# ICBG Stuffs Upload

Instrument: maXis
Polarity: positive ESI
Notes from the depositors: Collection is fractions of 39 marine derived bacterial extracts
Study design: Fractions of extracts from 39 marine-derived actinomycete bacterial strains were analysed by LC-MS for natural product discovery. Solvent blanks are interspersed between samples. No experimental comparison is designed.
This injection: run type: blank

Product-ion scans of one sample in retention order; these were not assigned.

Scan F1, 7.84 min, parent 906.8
**dominant, above 50% of base peak** 227.0
**major, 20-50%** 159.0	224.1	362.9	365.1	666.3	678.8	692.3	727.2	761.0	905.1
**minor, 5-20%** 228.0	297.1	329.3	343.2	384.9	430.9	655.5	715.9	801.5	903.6	904.1

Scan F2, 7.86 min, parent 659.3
**dominant, above 50% of base peak** 659.3
**minor, 5-20%** 114.8	115.3	132.9	137.4	149.1	159.0	183.1	195.1	253.9	345.2	398.9	445.4	491.3	527.5	539.5	599.4	616.7	652.4	657.4	659.5	659.5

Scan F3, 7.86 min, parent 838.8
**dominant, above 50% of base peak** 159.0	226.9
**major, 20-50%** 52.5	94.9	121.1	133.1	177.1	190.7	205.1	221.1	251.1	294.9	294.9	299.2	311.3	343.2	362.9	430.9	677.3	835.2	838.6
**minor, 5-20%** 195.7

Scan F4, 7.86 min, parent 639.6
**dominant, above 50% of base peak** 147.1	337.0	338.0	393.1	525.2	581.2	583.2
**major, 20-50%** 110.4	142.1	149.1	167.1	283.3	296.9	301.2	352.3	353.3	394.1	469.1	470.1	582.3	637.3	639.6

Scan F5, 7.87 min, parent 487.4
**dominant, above 50% of base peak** 235.1	346.3	487.4
**major, 20-50%** 95.0	109.1	129.0	153.5	159.0	168.1	220.1	263.0	265.1	333.2	342.4	359.2	373.3	400.3	401.2	433.9	485.3	485.4	487.3

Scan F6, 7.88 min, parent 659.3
**dominant, above 50% of base peak** 659.3
**minor, 5-20%** 659.4
**trace, below 5%** 135.0	147.1	184.9	190.1	252.9	294.9	326.8	385.2	388.8	391.2	392.1	410.4	464.9	489.3	554.0	560.9	637.5	639.3	657.5	659.1

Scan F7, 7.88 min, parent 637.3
**dominant, above 50% of base peak** 337.0	393.1	581.2
**major, 20-50%** 115.1	147.1	151.0	159.0	227.0	239.0	525.2	526.2	582.2
**minor, 5-20%** 158.9	170.1	310.3	311.3	394.1	469.1	497.7	583.3	637.3	637.4

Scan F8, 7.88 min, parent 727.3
**dominant, above 50% of base peak** 659.3	660.3	727.6
**major, 20-50%** 135.0	174.1	227.0	267.2	268.1	307.0	347.0	371.2	372.2	436.3	457.3	527.5	643.7	661.3	690.9	725.3	727.1	727.4	727.5

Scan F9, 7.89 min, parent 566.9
**dominant, above 50% of base peak** 159.0	227.0	564.3
**major, 20-50%** 124.1	160.0	162.9	193.0	223.1	230.9	264.2	288.2	298.9	328.3	371.2	379.2	382.3	427.8	429.2	449.4	527.4	565.4	567.3

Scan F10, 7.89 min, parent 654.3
**dominant, above 50% of base peak** 115.1	581.2
**major, 20-50%** 100.4	116.1	130.1	135.0	149.0	167.1	174.9	177.0	239.0	337.0	337.0	349.1	383.3	393.1	458.8	487.3	525.2	581.3	582.2	637.3

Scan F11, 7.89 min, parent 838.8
**dominant, above 50% of base peak** 159.0	227.0	362.9
**major, 20-50%** 122.7	123.4	135.0	160.0	179.1	213.1	242.9	246.2	377.2	398.1	405.8	419.0	430.9	435.2	464.3	473.3	579.8	835.4	838.6

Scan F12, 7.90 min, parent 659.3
**dominant, above 50% of base peak** 659.3
**major, 20-50%** 167.0	657.6	659.5
**minor, 5-20%** 118.8	150.9	231.2	327.1	331.2	345.2	348.2	377.6	384.6	438.9	495.3	541.0	614.9	639.8	650.9	657.4	657.5	659.6

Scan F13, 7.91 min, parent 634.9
**dominant, above 50% of base peak** 159.0	227.0
**major, 20-50%** 103.3	111.9	115.1	207.1	283.3	287.0	287.1	294.9	309.2	337.0	365.3	393.1	535.0	581.3	631.4	631.7	632.3	632.6	632.8	633.1

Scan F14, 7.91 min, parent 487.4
**dominant, above 50% of base peak** 487.4
**major, 20-50%** 100.3	162.9	176.9	240.9	258.6	300.2	317.2	326.9	373.2	406.2	432.2	436.3	444.4	448.4	464.8	472.4	487.3	487.3	487.3	487.4	487.5

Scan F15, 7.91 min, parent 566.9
**dominant, above 50% of base peak** 159.0	227.0	495.8
**major, 20-50%** 73.0	91.0	95.7	114.9	118.3	145.0	147.1	165.1	169.1	209.8	269.2	340.9	359.2	393.3	441.2	489.2	503.3	525.5	530.4

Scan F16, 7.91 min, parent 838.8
**dominant, above 50% of base peak** 227.0	362.9
**major, 20-50%** 62.9	95.6	102.5	228.0	230.9	251.1	253.1	263.2	294.6	294.9	310.3	371.2	419.0	424.9	498.9	564.4	614.9	641.6	838.6	839.1

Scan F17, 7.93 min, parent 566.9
**dominant, above 50% of base peak** 226.9
**major, 20-50%** 159.0	204.5	479.0	564.4
**minor, 5-20%** 66.7	95.1	139.1	147.0	159.0	167.0	208.9	222.1	227.0	232.2	281.1	285.3	295.2	312.9	488.2	546.4	547.5

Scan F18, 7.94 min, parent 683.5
**dominant, above 50% of base peak** 683.5
**major, 20-50%** 74.1	86.5	226.9	293.2	295.2	311.3	316.8	348.3	353.3	354.4	427.3	434.8	520.8	524.8	562.1	594.7	622.5	662.0	681.5	681.6	683.4

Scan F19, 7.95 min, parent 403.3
**dominant, above 50% of base peak** 403.3
**major, 20-50%** 135.0
**minor, 5-20%** 66.1	79.0	100.1	107.1	133.0	143.1	149.0	161.3	168.1	192.1	233.9	249.1	263.3	265.1	288.0	311.2	370.7	387.3	401.3	403.2

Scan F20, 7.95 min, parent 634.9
**dominant, above 50% of base peak** 159.0	227.0	283.3
**major, 20-50%** 105.7	108.1	109.1	115.1	116.1	157.1	231.1	261.5	289.2	336.2	363.2	369.9	395.9	405.3	419.2	438.1	632.4	632.7	634.7

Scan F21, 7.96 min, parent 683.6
**dominant, above 50% of base peak** 683.5
**major, 20-50%** 255.2	279.2	341.0
**minor, 5-20%** 107.9	147.1	149.1	331.2	360.0	371.2	375.2	382.3	392.8	397.3	461.4	597.9	599.5	602.6	667.9	680.4	683.3	683.6

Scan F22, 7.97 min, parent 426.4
**dominant, above 50% of base peak** 149.0
**major, 20-50%** 133.1	167.1
**minor, 5-20%** 48.6	48.7	49.0	63.9	71.0	73.8	90.1	134.1	135.0	136.5	146.0	150.0	151.0	151.1	156.1	159.0	169.0	291.1	297.2

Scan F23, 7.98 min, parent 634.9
**dominant, above 50% of base peak** 159.0	227.0
**major, 20-50%** 72.5	110.1	111.5	115.1	135.0	157.1	233.1	238.9	239.0	281.0	361.0	365.2	385.1	530.4	605.9	631.4	632.4	632.5	634.6	635.0

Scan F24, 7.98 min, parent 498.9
**dominant, above 50% of base peak** 159.0
**major, 20-50%** 109.1	111.1	114.1	119.2	151.1	163.9	181.1	185.0	187.1	217.1	226.9	227.1	289.1	329.2	389.3	411.3	441.3	497.2	497.3
**minor, 5-20%** 47.6	162.9

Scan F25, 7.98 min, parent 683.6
**dominant, above 50% of base peak** 683.5
**major, 20-50%** 73.8	133.0	159.0	165.1	184.9	229.2	243.1	307.2	317.2	329.1	331.0	359.0	374.2	453.2	455.2	573.4	608.4	633.0	663.1	680.5	683.6

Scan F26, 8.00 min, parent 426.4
**dominant, above 50% of base peak** 149.0	167.1
**major, 20-50%** 133.0
**minor, 5-20%** 150.0	151.0	168.1	380.4
**trace, below 5%** 49.1	53.0	80.1	112.6	127.1	128.2	131.0	133.0	134.1	141.5	153.4	162.9	192.1	395.2	426.3

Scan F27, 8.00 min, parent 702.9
**dominant, above 50% of base peak** 159.0	227.0
**major, 20-50%** 45.8	89.7	139.1	158.2	160.0	162.9	168.2	177.1	219.1	263.1	279.1	331.2	362.9	371.2	436.0	506.3	663.4	700.5	702.5	702.6

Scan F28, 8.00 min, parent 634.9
**dominant, above 50% of base peak** 159.0	226.9
**major, 20-50%** 93.2	131.1	192.0	228.0	235.1	314.9	352.3	365.2	372.9	377.3	603.8	632.5
**minor, 5-20%** 133.0	219.1	235.2	406.9	412.0	475.4	570.3	634.8

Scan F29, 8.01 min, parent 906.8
**dominant, above 50% of base peak** 226.9
**major, 20-50%** 175.2	239.1	329.2	430.9	437.2
**minor, 5-20%** 98.3	149.0	160.0	221.1	286.9	294.9	345.0	362.9	364.9	442.3	498.9	502.9	517.1	558.5	779.7	903.4

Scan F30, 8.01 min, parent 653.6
**dominant, above 50% of base peak** 149.0	313.1	653.5
**major, 20-50%** 138.1	143.1	167.1	217.2	219.1	226.9	239.1	290.1	311.3	319.3	366.4	383.4	387.2	420.3	434.9	474.3	629.1	630.8	650.7

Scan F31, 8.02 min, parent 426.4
**dominant, above 50% of base peak** 149.0	167.1
**major, 20-50%** 133.1
**minor, 5-20%** 45.2	47.5	57.7	82.8	86.0	92.5	101.5	106.8	134.0	150.1	151.0	152.0	167.1	168.1	169.1	193.1	259.3	311.3	424.3

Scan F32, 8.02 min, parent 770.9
**dominant, above 50% of base peak** 159.0	227.0
**major, 20-50%** 53.2	132.9	356.3	362.9	502.0	536.8	561.3	767.5
**minor, 5-20%** 141.0	164.9	221.1	225.0	229.0	294.9	367.0	501.3	655.8	692.6	702.5	771.0

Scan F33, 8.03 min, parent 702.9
**dominant, above 50% of base peak** 227.0
**major, 20-50%** 149.1	159.0	538.3	699.5
**minor, 5-20%** 91.0	121.0	123.0	138.9	146.6	161.0	189.1	345.2	349.2	358.1	403.3	439.1	453.9	483.3	642.6	686.5	700.8

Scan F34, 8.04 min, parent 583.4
**dominant, above 50% of base peak** 583.4
**major, 20-50%** 101.1	126.3	141.1	177.1	181.1	197.4	212.2	224.9	226.9	244.0	320.2	375.3	405.8	438.1	501.4	517.5	546.4	576.0	583.0	583.1	583.5

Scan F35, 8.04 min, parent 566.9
**dominant, above 50% of base peak** 159.0	226.9
**major, 20-50%** 81.3	97.4	99.1	164.1	223.1	225.0	231.1	277.2	411.3	429.4	533.4	564.4	564.8
**minor, 5-20%** 135.0	162.1	199.2	366.9	437.0	565.3	565.3

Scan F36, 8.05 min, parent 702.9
**dominant, above 50% of base peak** 227.0
**major, 20-50%** 159.0	362.9	699.6	700.0	700.5
**minor, 5-20%** 136.1	150.1	158.9	216.3	236.7	279.1	280.1	291.2	312.3	359.2	402.3	418.4	496.3	613.6	673.4	700.6

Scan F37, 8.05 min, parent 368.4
**dominant, above 50% of base peak** 368.4
**major, 20-50%** 121.1
**minor, 5-20%** 95.1	116.1	137.1	147.1	153.1	157.7	180.6	183.6	185.8	189.1	220.9	225.1	234.1	277.6	300.9	301.2	309.2	324.3	350.3

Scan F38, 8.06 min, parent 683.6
**dominant, above 50% of base peak** 683.5
**major, 20-50%** 149.0	263.1	271.2	284.3	343.1	371.2
**minor, 5-20%** 107.1	131.1	163.1	212.1	215.0	275.1	275.9	353.1	385.2	413.8	458.8	527.8	594.8	598.5	681.7

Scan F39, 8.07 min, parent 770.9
**dominant, above 50% of base peak** 227.0
**major, 20-50%** 159.0	169.1	228.0	362.9
**minor, 5-20%** 56.5	61.6	62.1	93.4	133.0	134.0	190.1	222.9	281.1	295.0	415.0	443.1	492.8	590.2	700.0	737.5	770.6

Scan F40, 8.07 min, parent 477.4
**dominant, above 50% of base peak** 223.1	477.4
**major, 20-50%** 114.4	151.0	159.0	165.1	195.1	207.1	208.1	221.1	221.7	224.1	224.1	249.2	263.2	327.0	372.3	387.3	390.2	474.4	475.4	477.3

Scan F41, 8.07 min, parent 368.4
**dominant, above 50% of base peak** 368.4
**major, 20-50%** 223.1	239.2
**minor, 5-20%** 123.0	126.1	147.1	187.8	196.1	199.4	211.2	223.0	238.9	270.5	272.1	286.0	299.9	303.1	364.0
**trace, below 5%** 59.3	203.4

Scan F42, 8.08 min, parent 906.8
**dominant, above 50% of base peak** 159.0	227.0	362.9
**major, 20-50%** 74.1	118.6	131.1	135.0	173.1	184.9	204.5	242.1	291.2	292.1	341.1	355.2	420.9	430.9	434.9	489.2	578.0	699.3	869.1

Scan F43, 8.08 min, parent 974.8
**dominant, above 50% of base peak** 227.0	362.9	430.9
**major, 20-50%** 139.4	142.4	172.1	192.1	205.2	216.9	225.1	269.9	272.9	299.2	355.4	375.2	375.3	439.1	499.4	566.9	631.3	815.5	975.2

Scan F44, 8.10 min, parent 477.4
**dominant, above 50% of base peak** 223.1
**major, 20-50%** 64.7	89.7	126.2	163.4	207.1	209.1	227.0	235.2	277.2	388.2	475.3	477.3	477.3
**minor, 5-20%** 115.1	142.9	167.0	221.1	263.3	266.2	272.2	429.3

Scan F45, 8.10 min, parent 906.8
**dominant, above 50% of base peak** 227.0
**major, 20-50%** 104.2	120.4	144.1	159.0	184.2	207.0	228.0	271.0	276.1	294.9	295.2	299.0	319.2	335.2	430.9	433.9	560.1	567.3	573.1	606.4	742.7

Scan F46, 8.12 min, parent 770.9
**dominant, above 50% of base peak** 159.0	227.0
**major, 20-50%** 147.4	228.0	371.2
**minor, 5-20%** 76.4	134.7	150.1	151.0	161.3	224.1	294.9	302.2	321.2	337.2	355.1	356.3	501.4	553.0	559.4	739.5	756.6

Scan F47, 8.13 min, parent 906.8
**dominant, above 50% of base peak** 227.0	362.9	430.9
**major, 20-50%** 91.0	103.9	122.3	149.0	159.0	167.1	278.1	294.9	393.9	408.5	498.9	498.9	569.3	752.3	904.1
**minor, 5-20%** 299.1	363.0	594.7	595.4

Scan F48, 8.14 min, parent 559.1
**dominant, above 50% of base peak** 559.1
**major, 20-50%** 557.4	557.5	557.5	559.4	559.5	559.5
**minor, 5-20%** 135.0	149.0	225.5	227.0	242.4	304.6	339.0	345.1	374.3	400.3	487.4	505.2	557.4	557.5	559.3

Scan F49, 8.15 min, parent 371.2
**dominant, above 50% of base peak** 144.1	169.0	270.0	281.0	368.4	369.4
**major, 20-50%** 166.1	204.0	205.0	220.1	225.0	267.0	283.0	286.0	301.1	329.2	349.8	366.6	368.5	369.0	369.3	371.2

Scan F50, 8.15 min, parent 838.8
**dominant, above 50% of base peak** 227.0	362.9
**major, 20-50%** 159.0	430.9
**minor, 5-20%** 123.1	200.7	222.4	226.3	228.0	232.2	291.2	329.2	334.3	339.1	378.9	443.4	457.2	616.7	821.7	835.3	837.3	839.2

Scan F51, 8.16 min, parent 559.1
**dominant, above 50% of base peak** 557.5	559.1
**major, 20-50%** 69.8	95.1	109.1	156.1	215.1	222.9	223.1	224.1	225.0	235.1	251.1	356.1	356.1	368.3	515.4	557.4	559.4	559.4	559.5	559.5

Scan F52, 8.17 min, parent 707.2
**dominant, above 50% of base peak** 707.2
**major, 20-50%** 159.0	226.9	371.2	707.3	707.5
**minor, 5-20%** 91.0	135.0	147.9	165.1	301.1	327.0	355.3	367.4	370.2	389.2	420.8	441.3	448.5	533.4	583.2	587.5

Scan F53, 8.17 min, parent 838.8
**dominant, above 50% of base peak** 227.0
**major, 20-50%** 140.6	147.5	159.0	294.9	362.9	430.9	468.2	537.0	655.9	838.4
**minor, 5-20%** 197.2	197.8	210.6	228.0	230.9	371.2	470.1	503.3	520.3	521.9	780.2

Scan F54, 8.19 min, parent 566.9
**dominant, above 50% of base peak** 159.0	227.0
**major, 20-50%** 150.1	152.1	161.0	225.1	235.1	317.2	350.2	351.0	453.1	504.3	504.4	564.5	565.4	567.3
**minor, 5-20%** 219.9	393.3	446.3	449.7	485.3	506.3

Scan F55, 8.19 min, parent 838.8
**dominant, above 50% of base peak** 159.0	226.9
**major, 20-50%** 119.9	172.2	242.9	279.1	294.9	362.9	639.3	836.5
**minor, 5-20%** 114.8	122.5	173.2	228.0	291.2	329.2	365.1	430.9	508.1	588.2	836.4	837.0

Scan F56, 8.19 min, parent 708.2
**dominant, above 50% of base peak** 226.9	708.2
**major, 20-50%** 149.1	159.0	167.1	175.0	217.1	221.1	223.1	225.1	322.9	365.2	415.0	431.1	447.8	477.2	527.5	621.4	694.6	705.5	706.5	708.5

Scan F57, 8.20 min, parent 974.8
**dominant, above 50% of base peak** 227.0	362.9	430.9
**major, 20-50%** 45.1	63.0	120.6	159.0	172.2	212.0	233.1	298.2	329.1	330.9	423.9	499.9	524.9	625.3	652.1	679.5	756.5	950.7	971.3

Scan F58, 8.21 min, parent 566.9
**dominant, above 50% of base peak** 159.0	227.0
**major, 20-50%** 62.7	91.0	128.6	136.0	137.1	165.9	171.0	212.2	251.2	301.3	362.9	363.1	367.2	372.9	405.6	428.3	434.7	496.9	504.4	563.4

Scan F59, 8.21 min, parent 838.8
**dominant, above 50% of base peak** 227.0
**major, 20-50%** 159.0	362.9	434.9	838.5
**minor, 5-20%** 48.4	91.0	133.0	135.0	140.3	225.9	228.0	345.1	399.2	431.1	439.2	459.4	485.0	777.5	835.3	837.2	837.3

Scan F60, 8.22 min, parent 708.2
**dominant, above 50% of base peak** 227.0	705.6	708.2
**major, 20-50%** 136.0	205.0	210.1	211.1	216.1	275.2	325.0	367.9	405.3	407.2	439.1	446.9	537.9	568.4	606.4	654.2	674.8	704.4	706.5

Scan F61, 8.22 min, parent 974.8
**dominant, above 50% of base peak** 159.0	227.0	430.9
**major, 20-50%** 96.3	116.5	167.1	263.6	294.9	297.0	362.9	405.8	435.4	663.9	816.0	973.2	975.0
**minor, 5-20%** 76.3	363.0	365.0	366.9	494.3	702.4

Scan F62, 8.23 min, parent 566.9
**dominant, above 50% of base peak** 159.0	227.0
**major, 20-50%** 79.9	91.0	109.1	123.0	130.2	147.1	149.1	151.1	157.0	160.7	235.2	243.1	303.2	359.1	371.3	469.3	505.3	511.4	545.3	564.4

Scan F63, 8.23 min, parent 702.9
**dominant, above 50% of base peak** 227.0
**major, 20-50%** 159.0
**minor, 5-20%** 91.0	95.2	160.0	207.0	267.0	293.0	347.3	355.1	365.3	371.1	487.3	487.4	522.3	557.5	589.5	685.0	699.5	699.5	700.5	700.6
